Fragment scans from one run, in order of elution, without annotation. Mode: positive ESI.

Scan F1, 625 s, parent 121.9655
Strong, >20%: [121.9658 / 122.0958]
Weak, <20%: [121.0378 / 121.0760]

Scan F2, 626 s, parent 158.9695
Strong, >20%: [90.9763]

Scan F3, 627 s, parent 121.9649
Strong, >20%: [121.9659]
Weak, <20%: [108.0663]

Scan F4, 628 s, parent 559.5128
Strong, >20%: [559.5202]
Weak, <20%: [124.0882 / 163.9910 / 168.0341 / 190.0198 / 195.0918 / 208.9130 / 223.0622 / 254.8969 / 270.9782 / 271.2050 / 288.9518 / 289.1054 / 307.3157 / 326.8798 / 380.7385 / 388.3228 / 393.0191 / 443.8752 / 445.0305 / 450.9739 / 455.4515 / 472.3172 / 479.3253 / 495.2496 / 501.3739 / 513.3743 / 515.3145 / 519.9958 / 541.3967 / 556.4569 / 556.8522 / 557.3127 / 557.3665 / 557.4098 / 557.4415]

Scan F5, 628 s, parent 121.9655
Strong, >20%: [121.9666]
Weak, <20%: [80.9392]

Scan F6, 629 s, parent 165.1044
Strong, >20%: [124.0876]
Weak, <20%: [83.0602 / 84.0452 / 107.0626 / 123.0898 / 125.0672 / 136.0849 / 147.0931 / 148.0871 / 149.0724 / 154.0831]

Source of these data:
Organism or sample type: Homo sapiens
MS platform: maXis
Study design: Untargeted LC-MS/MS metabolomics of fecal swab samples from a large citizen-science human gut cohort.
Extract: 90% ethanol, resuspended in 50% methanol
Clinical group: unhealthy (not otherwise specified)
Material: feces
Study: AmericanGut3K dataset
Keywords: Fecal
Repository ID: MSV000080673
